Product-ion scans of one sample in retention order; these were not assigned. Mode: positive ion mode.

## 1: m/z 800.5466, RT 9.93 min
87.046 10
99.082 8
115.077 16
117.093 24
157.124 12
175.135 27
184.074 54
233.176 13
331.214 6
387.237 7
389.252 11
445.284 7
447.299 18
503.321 7
505.336 16
561.364 6
563.379 12
621.421 12
679.466 9
737.510 11
795.549 6
800.545 100

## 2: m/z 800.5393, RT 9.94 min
87.045 8
99.081 6
115.076 9
117.092 14
157.124 8
175.136 9
184.074 47
233.175 6
331.218 4
389.252 6
417.242 3
445.285 4
447.293 8
505.338 9
563.379 10
591.372 4
621.424 11
679.471 6
737.504 9
738.517 3
795.547 4
800.546 100

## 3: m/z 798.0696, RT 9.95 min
87.045 25
99.081 13
115.076 25
117.092 25
157.124 13
175.134 22
184.075 100
200.125 10
203.128 9
233.175 15
255.162 8
261.171 10
389.256 9
417.247 9
447.292 11
475.291 8
591.376 13
621.431 7
679.464 12
737.507 10
795.549 22
796.548 9

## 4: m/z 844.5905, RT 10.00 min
99.081 3
115.075 2
117.092 5
157.107 5
175.133 6
177.120 2
186.125 4
206.142 2
233.175 3
313.200 2
389.256 6
447.295 6
448.299 2
505.337 6
563.380 4
564.387 2
621.423 7
679.465 6
737.505 4
738.512 2
795.547 3
844.589 100

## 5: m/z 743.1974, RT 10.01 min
117.090 15
157.125 15
250.254 15
262.255 100
263.259 24
280.267 15
389.251 15
438.286 20
438.793 22
447.296 16
467.312 30
496.334 14
525.854 13
544.508 38
545.513 14
554.365 14
562.535 17
563.378 21
563.516 16
621.425 17
679.464 19
741.586 25

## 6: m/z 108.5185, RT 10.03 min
92.950 54
97.011 100
106.017 55

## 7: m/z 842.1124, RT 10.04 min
99.083 31
115.076 32
117.092 78
157.106 41
157.123 72
175.134 67
186.125 63
215.148 35
233.177 61
313.201 28
331.209 31
389.253 68
447.296 79
505.336 92
506.343 34
563.378 100
564.387 26
621.419 75
622.424 37
679.466 80
737.511 68
795.548 43

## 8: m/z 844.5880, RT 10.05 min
99.082 3
115.076 2
117.092 6
157.105 3
157.123 3
175.135 4
186.125 4
215.146 2
233.175 3
331.212 2
389.254 5
447.293 7
505.338 7
563.379 6
564.383 2
621.423 5
622.427 2
679.464 6
737.506 4
738.505 2
795.552 4
844.589 100

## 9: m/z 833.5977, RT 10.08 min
99.082 27
115.076 42
117.092 100
157.108 25
157.123 45
175.134 69
186.125 35
233.176 46
313.199 21
331.212 22
389.252 52
447.295 66
505.337 56
563.379 41
621.423 48
622.426 19
679.466 43
680.469 22
737.507 35
795.550 28
830.068 27
830.569 20

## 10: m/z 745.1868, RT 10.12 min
117.092 10
157.124 4
175.135 5
186.123 5
215.145 4
233.177 4
389.253 5
409.271 10
438.289 11
438.787 5
447.298 6
467.313 8
467.810 4
496.336 6
505.342 7
525.351 7
554.376 5
563.376 5
621.420 5
679.465 6
737.512 8
745.187 100

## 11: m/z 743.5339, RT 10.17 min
117.091 88
157.122 65
175.134 97
186.126 45
351.228 49
380.247 42
380.749 50
389.252 51
409.273 88
438.292 99
438.796 47
447.295 82
467.310 100
467.816 66
496.331 79
505.335 75
525.354 87
554.375 44
563.379 76
621.423 83
679.470 84
737.509 59

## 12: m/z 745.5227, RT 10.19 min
117.091 7
175.133 6
371.240 6
380.249 8
389.252 10
409.268 11
409.770 6
438.293 14
438.794 7
447.296 9
467.314 14
467.817 6
496.331 10
505.336 9
525.355 10
554.373 7
563.379 7
583.402 6
621.426 7
679.468 7
737.502 12
745.521 100

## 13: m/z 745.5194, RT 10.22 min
117.092 11
175.133 6
186.125 7
233.177 7
351.229 6
380.248 10
389.253 8
409.268 12
438.290 16
447.294 9
467.313 12
496.334 12
496.840 6
505.336 8
525.354 7
554.375 8
563.381 6
583.396 8
621.420 8
679.466 12
737.503 9
745.520 100

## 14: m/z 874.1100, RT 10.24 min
117.092 5
157.106 3
157.123 3
175.134 6
186.125 4
215.147 3
233.176 3
389.253 5
447.295 5
448.302 2
505.336 5
563.381 6
621.421 6
622.424 2
679.466 7
680.468 2
737.510 4
738.507 4
795.549 5
853.584 3
872.601 9
874.113 100

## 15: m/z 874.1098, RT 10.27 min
99.082 3
115.076 2
117.092 6
157.105 4
175.134 4
186.125 5
215.147 2
233.175 4
244.167 3
389.252 6
447.293 7
505.338 7
563.380 6
621.424 7
622.425 3
679.465 6
680.465 3
737.506 5
795.552 4
853.587 3
872.604 10
874.112 100

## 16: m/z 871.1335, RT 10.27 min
99.082 41
115.077 31
117.092 100
157.123 73
175.134 91
186.125 64
215.147 36
233.175 60
389.256 69
447.294 93
505.336 93
563.382 99
564.383 25
621.420 93
622.425 33
679.462 69
680.465 34
737.508 66
738.513 29
795.551 54
796.550 22
853.587 32

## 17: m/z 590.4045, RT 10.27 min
99.081 4
155.082 3
160.987 2
174.074 8
175.138 3
186.127 2
203.098 6
204.093 2
209.032 4
247.048 4
249.062 3
307.107 3
313.201 3
365.145 3
389.254 6
438.289 3
447.294 5
467.304 2
505.336 7
563.380 7
587.559 7
590.404 100

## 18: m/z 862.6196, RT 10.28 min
99.082 40
115.076 46
117.092 100
157.104 47
157.123 46
175.134 93
186.125 48
233.175 65
331.211 27
389.252 61
447.294 71
505.336 68
563.381 62
621.422 61
679.465 55
680.465 25
737.508 38
795.550 34
853.586 29
858.592 26
859.086 44
859.589 40

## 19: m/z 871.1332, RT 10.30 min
99.081 45
115.076 29
117.092 81
157.105 44
157.123 59
175.134 100
186.124 55
215.146 37
233.176 49
389.253 63
447.294 87
505.335 98
563.379 91
564.380 26
621.422 93
622.429 32
679.464 78
680.472 27
737.507 72
738.513 32
795.549 50
853.586 31

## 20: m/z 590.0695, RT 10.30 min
99.082 2
155.082 3
174.073 8
175.072 3
175.136 2
203.096 3
232.115 3
247.049 3
249.063 4
261.136 3
307.104 3
331.212 3
380.247 2
389.252 6
423.194 2
447.295 5
496.332 3
505.338 8
563.380 5
564.384 3
587.551 5
590.069 100

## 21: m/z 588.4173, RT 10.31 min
115.077 44
117.092 81
157.104 31
174.076 82
203.096 86
232.115 57
249.059 37
313.202 33
351.227 35
380.252 30
389.249 50
409.268 40
409.772 36
438.291 45
447.292 100
496.332 45
505.338 84
525.358 34
558.019 78
563.375 81
586.040 56
586.437 29

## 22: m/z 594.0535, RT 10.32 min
155.079 11
174.074 19
175.072 12
203.095 15
209.033 15
232.115 15
233.111 12
247.048 14
249.063 20
251.062 11
305.095 10
307.105 17
309.101 11
365.142 12
389.253 14
447.295 13
505.336 22
563.374 14
590.407 31
590.740 100
591.074 53
591.414 29

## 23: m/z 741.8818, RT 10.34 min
117.091 70
157.104 46
175.134 52
186.124 43
380.245 65
380.748 41
389.253 66
409.269 76
438.289 93
438.794 46
447.295 73
467.312 100
467.809 39
496.334 62
496.837 62
505.336 67
525.354 59
563.379 45
583.396 38
621.419 62
679.462 69
737.506 61

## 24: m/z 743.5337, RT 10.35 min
117.091 81
175.134 61
313.201 45
380.248 58
389.253 63
409.271 80
409.772 40
438.292 99
438.794 56
447.294 100
467.311 68
467.816 40
496.335 82
496.831 41
505.337 70
525.356 86
554.377 42
554.878 44
563.381 62
621.418 60
679.461 79
737.506 78

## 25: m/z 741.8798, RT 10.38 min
117.091 65
175.133 55
186.126 46
380.247 62
389.253 65
409.268 78
438.292 100
438.792 39
447.296 70
467.311 99
467.816 37
496.334 77
496.835 57
505.336 53
525.353 61
525.857 37
554.374 49
563.375 45
583.395 40
621.423 54
679.465 67
737.502 70

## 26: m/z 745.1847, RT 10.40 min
117.091 7
175.134 6
380.247 6
389.253 7
409.270 7
409.769 5
438.289 10
438.794 4
447.293 8
467.316 9
467.813 5
496.333 7
505.336 5
525.355 6
525.854 6
554.376 6
563.378 4
583.399 4
621.424 7
679.465 6
737.508 8
745.185 100

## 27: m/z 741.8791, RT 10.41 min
117.092 86
175.134 60
186.124 52
233.175 55
351.227 42
380.250 52
389.252 41
409.271 76
438.290 82
447.294 81
467.311 100
467.813 62
496.336 70
496.837 40
505.339 67
525.353 67
525.857 41
554.377 50
563.380 55
621.420 69
679.466 62
737.503 70

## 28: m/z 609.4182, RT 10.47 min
115.077 2
117.093 4
174.072 4
186.125 2
203.095 3
232.114 5
233.175 3
249.067 4
261.136 2
313.202 3
365.152 2
371.241 3
380.248 3
389.254 7
438.792 2
447.297 8
448.301 2
467.310 3
505.341 6
563.381 5
597.324 2
609.418 100

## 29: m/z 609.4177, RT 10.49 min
117.092 6
155.079 3
174.073 7
175.135 4
203.094 5
232.115 3
247.050 3
249.063 3
261.135 4
307.110 2
313.200 2
380.247 3
389.254 8
423.193 3
438.291 5
447.295 10
467.315 3
505.334 6
506.336 2
563.381 4
564.385 3
609.417 100

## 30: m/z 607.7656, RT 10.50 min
117.092 51
157.105 24
174.074 26
175.071 24
175.135 27
186.126 26
203.097 43
232.117 28
313.197 38
371.241 25
380.251 41
380.752 22
389.253 61
409.262 27
438.290 30
438.793 28
447.295 100
467.313 32
496.325 25
505.338 49
506.338 25
563.377 63

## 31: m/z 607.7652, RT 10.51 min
117.090 34
157.106 25
174.076 30
186.124 34
203.095 27
232.117 40
249.060 26
290.153 26
313.199 28
331.212 26
371.244 31
380.247 49
389.252 83
409.270 44
438.290 42
447.296 100
448.296 25
467.312 28
496.337 35
505.339 63
563.380 81
605.429 33

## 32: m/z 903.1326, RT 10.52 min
99.081 3
117.093 7
157.104 4
157.124 5
175.134 6
186.124 6
233.174 2
389.251 5
447.296 6
505.337 7
563.378 7
564.383 3
621.420 7
679.460 4
680.463 3
737.507 7
738.510 3
795.547 4
796.562 3
853.597 3
901.621 6
903.132 100

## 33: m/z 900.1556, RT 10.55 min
99.081 38
115.076 27
117.092 100
157.104 41
157.123 66
175.133 81
186.126 55
215.147 35
233.176 62
389.254 68
447.292 82
505.338 61
506.344 26
563.376 58
564.383 29
621.421 78
622.429 28
679.467 72
680.475 29
737.507 66
795.548 44
853.594 33

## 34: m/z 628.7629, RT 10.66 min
115.078 6
117.093 7
174.073 3
175.134 3
186.124 3
313.200 4
380.249 3
380.752 4
389.254 11
409.268 3
409.770 4
438.295 5
447.289 9
467.313 7
496.336 5
505.340 5
525.356 3
554.372 4
563.376 7
619.405 3
621.424 5
628.763 100

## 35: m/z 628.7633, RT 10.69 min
115.078 2
117.093 6
157.105 2
174.073 4
175.134 4
203.096 2
232.116 3
233.174 3
317.170 3
331.209 3
380.247 4
389.254 8
409.269 4
438.293 7
447.294 8
467.308 4
467.817 2
496.328 2
505.335 5
563.382 6
621.420 7
628.764 100

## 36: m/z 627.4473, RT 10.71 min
117.092 31
174.073 23
175.133 24
186.124 20
313.200 22
351.226 19
371.242 20
380.247 33
389.256 35
409.268 38
409.770 18
438.288 28
438.789 24
447.293 60
448.298 22
467.312 29
496.334 29
505.339 48
563.376 47
621.421 46
624.035 100
625.045 21

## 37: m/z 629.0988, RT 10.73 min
117.092 5
174.073 3
175.132 3
186.128 3
232.114 3
313.199 4
371.241 3
380.248 4
389.253 8
409.269 5
438.291 4
438.793 3
447.297 8
448.300 3
467.313 5
496.330 3
505.335 7
563.378 8
564.386 3
621.418 7
622.422 3
629.098 100

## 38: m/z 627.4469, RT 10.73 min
117.092 43
174.075 17
175.135 28
203.094 20
313.200 36
331.210 23
351.227 20
380.253 36
389.253 56
409.270 43
409.770 19
438.289 40
438.793 20
447.294 57
467.310 31
496.329 19
505.336 51
525.355 22
563.380 52
621.420 65
624.037 100
625.035 21

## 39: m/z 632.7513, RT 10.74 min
174.073 8
175.071 4
203.093 7
204.092 4
232.115 6
247.049 6
249.063 8
261.136 5
307.105 4
365.150 7
389.245 4
481.231 4
539.276 4
563.382 7
621.424 8
628.762 6
629.100 44
629.434 100
629.768 55
630.102 19
630.439 6

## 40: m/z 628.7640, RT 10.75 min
115.077 2
117.092 3
174.075 3
175.134 3
186.126 3
203.093 3
232.117 3
313.202 3
331.212 2
380.247 4
389.251 8
409.270 5
438.288 4
447.294 9
467.310 4
496.331 3
505.336 8
525.355 3
563.381 7
621.422 7
622.426 3
628.765 100

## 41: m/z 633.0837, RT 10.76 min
174.073 21
175.072 14
203.094 22
209.034 11
232.113 16
247.048 16
249.063 15
261.136 11
290.158 8
307.101 9
365.148 14
423.189 10
447.294 10
481.230 12
505.335 11
563.375 14
621.422 15
629.096 17
629.432 91
629.768 100
630.099 58
630.437 14

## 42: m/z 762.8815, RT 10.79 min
117.092 74
157.122 32
175.132 59
186.125 55
233.176 54
380.247 41
389.250 39
409.270 75
429.285 32
438.289 100
447.297 84
467.314 66
467.813 41
496.330 59
496.836 36
505.334 57
525.354 58
563.376 62
583.906 32
621.423 39
679.457 59
737.506 63

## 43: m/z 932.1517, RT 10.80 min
87.047 3
99.082 3
117.092 9
157.104 4
157.122 5
175.134 6
186.126 5
233.176 5
389.252 6
447.291 7
505.341 6
506.339 3
563.377 9
621.421 9
679.466 7
680.466 3
737.505 6
795.549 5
796.556 4
853.583 4
911.628 4
932.156 100

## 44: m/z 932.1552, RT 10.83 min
99.081 4
117.093 10
157.103 5
157.123 5
175.134 7
215.147 3
233.176 3
331.212 3
389.251 7
447.294 7
505.339 6
563.380 6
603.537 3
621.422 8
679.460 6
737.508 6
738.508 4
795.549 5
796.548 5
853.598 5
929.679 4
932.155 100

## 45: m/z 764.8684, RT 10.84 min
117.092 10
157.123 8
186.124 6
380.249 11
389.252 9
409.267 15
438.289 15
447.297 8
467.310 12
467.815 11
496.332 11
496.837 8
505.336 12
525.355 11
525.854 8
554.374 8
563.372 6
583.400 8
621.421 10
679.467 12
737.507 10
764.867 100

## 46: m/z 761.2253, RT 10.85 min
99.083 35
117.092 59
157.125 35
175.134 73
186.125 35
380.249 37
389.253 53
409.270 55
438.291 100
438.791 37
447.296 53
467.313 85
467.810 45
496.331 68
505.340 54
525.350 64
525.862 39
554.373 51
563.375 41
621.422 65
679.459 47
737.506 68

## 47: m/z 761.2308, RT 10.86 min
115.077 36
117.092 95
157.122 41
175.133 57
186.126 35
233.175 37
380.248 65
389.254 56
409.270 80
438.292 100
438.790 44
447.296 67
467.311 92
467.813 58
496.333 74
496.835 44
505.338 65
525.351 68
554.375 38
563.382 52
679.462 58
737.505 58

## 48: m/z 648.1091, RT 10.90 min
117.091 7
175.137 4
233.177 3
249.066 3
264.268 14
313.200 4
337.104 4
371.240 3
380.249 4
389.254 6
409.276 4
438.291 5
438.796 6
447.294 10
467.315 4
496.338 4
505.334 5
506.342 3
525.352 3
563.378 9
621.423 8
648.111 100

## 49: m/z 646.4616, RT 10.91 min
115.076 25
117.091 50
157.104 29
175.134 51
186.125 22
233.175 25
264.268 77
313.196 23
329.194 23
351.230 33
380.246 42
389.252 78
409.267 37
438.290 33
438.791 29
447.294 100
467.314 73
467.816 21
496.331 43
505.335 68
563.380 53
621.421 55

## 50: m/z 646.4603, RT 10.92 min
115.078 32
157.107 33
175.133 36
186.125 41
264.270 59
313.202 54
331.208 31
371.238 28
380.246 44
380.749 28
389.254 86
409.269 69
438.288 58
447.295 100
467.311 71
467.811 34
487.331 28
496.332 56
505.336 55
554.380 26
563.380 53
621.423 67

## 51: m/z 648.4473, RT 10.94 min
117.092 5
175.135 4
186.125 3
233.176 3
264.271 3
313.200 3
351.225 3
371.244 3
380.245 4
389.253 6
409.267 5
438.292 4
438.795 3
447.296 7
467.314 4
467.813 2
496.330 3
505.335 7
525.352 2
563.380 5
621.420 8
648.446 100

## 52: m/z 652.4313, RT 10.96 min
117.092 6
174.074 19
203.092 8
207.019 8
209.033 8
231.117 7
232.112 7
249.056 8
264.270 11
307.104 11
337.106 7
423.187 7
447.294 8
481.228 6
505.338 7
563.377 11
621.422 10
648.446 17
648.778 96
649.115 100
649.449 65
649.789 10

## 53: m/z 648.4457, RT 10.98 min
117.092 4
157.106 2
175.134 3
186.125 2
264.269 2
313.199 2
331.211 2
371.241 3
380.247 3
389.252 5
409.269 4
438.291 5
438.792 2
447.293 6
467.311 5
467.811 2
496.333 3
505.337 5
563.377 5
621.420 6
622.427 2
648.447 100

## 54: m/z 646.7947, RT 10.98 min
117.092 54
175.135 47
186.126 34
233.177 24
331.209 25
351.229 34
371.240 26
380.249 50
389.250 63
409.270 59
438.290 56
438.791 29
447.294 100
448.301 27
467.310 54
496.329 42
505.337 84
506.338 27
525.351 28
563.378 77
621.419 69
622.427 28

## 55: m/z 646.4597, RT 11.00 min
117.092 75
175.134 41
186.125 36
233.174 29
313.199 33
331.212 41
351.226 29
380.249 57
389.252 84
409.267 57
409.772 31
438.289 65
447.295 98
448.295 39
467.309 54
467.812 33
496.328 45
505.338 100
506.338 29
563.378 84
621.422 88
622.429 34

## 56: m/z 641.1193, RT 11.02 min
115.076 27
117.092 100
175.133 46
233.175 39
313.199 31
331.210 25
351.228 35
380.247 57
389.252 78
409.271 41
409.772 23
438.291 62
438.794 31
447.294 97
467.312 56
467.811 40
496.331 36
496.828 22
505.336 82
525.358 36
563.379 48
621.418 53

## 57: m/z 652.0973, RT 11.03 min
174.073 6
648.111 8
648.446 81
648.780 100
649.115 62
649.449 21
649.786 7

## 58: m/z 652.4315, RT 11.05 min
174.073 7
203.093 7
209.034 8
232.115 9
233.113 5
247.048 5
249.064 9
305.102 5
307.107 6
365.149 6
389.254 5
423.191 7
447.297 7
505.334 5
563.382 5
621.417 7
648.111 5
648.446 16
648.780 100
649.115 83
649.447 49
649.783 13

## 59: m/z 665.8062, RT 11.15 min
99.081 33
115.077 56
117.092 66
175.131 56
233.176 37
261.138 31
290.155 31
351.228 35
380.247 57
389.251 66
409.267 63
409.771 35
438.290 43
447.297 56
467.312 93
496.332 53
505.340 51
525.354 38
563.377 54
621.422 94
622.426 32
663.466 100

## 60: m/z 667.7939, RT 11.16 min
117.092 5
157.122 4
175.133 3
233.175 3
313.198 3
331.208 3
380.248 4
389.255 7
409.268 8
409.767 4
438.289 8
438.791 3
447.293 9
467.308 7
467.811 4
496.333 7
505.336 7
563.374 6
621.422 6
622.422 4
665.561 3
667.795 100

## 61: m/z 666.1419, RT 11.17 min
99.082 35
115.076 64
117.092 99
157.106 50
175.134 74
186.126 69
233.177 45
387.238 35
389.254 68
409.267 55
409.768 48
438.288 97
447.291 94
466.289 35
467.312 88
467.809 47
503.315 36
505.337 100
554.874 36
563.379 100
621.417 81
663.467 65

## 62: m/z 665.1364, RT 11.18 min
117.091 81
157.103 41
175.133 66
186.125 65
351.227 45
371.242 35
380.249 92
389.252 90
409.268 89
409.775 40
438.287 75
438.795 44
447.292 90
467.312 93
496.334 42
505.336 100
506.339 37
525.353 46
554.368 44
563.376 88
621.418 67
663.466 82

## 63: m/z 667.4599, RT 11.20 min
117.091 5
175.134 2
186.125 3
313.200 2
331.206 3
371.240 3
380.248 5
389.253 6
390.256 3
409.267 5
438.287 4
438.788 4
447.293 9
467.312 7
467.813 3
496.326 3
505.337 8
563.383 5
564.386 3
621.420 6
622.423 4
667.460 100

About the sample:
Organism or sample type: Homo sapiens
Mass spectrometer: maXis
Preparation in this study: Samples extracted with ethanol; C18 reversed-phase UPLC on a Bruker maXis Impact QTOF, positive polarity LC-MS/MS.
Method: C18 RP-UPLC maXis Impact positive mode
Clinical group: healthy late preterm infant
Material: oral cavity swab
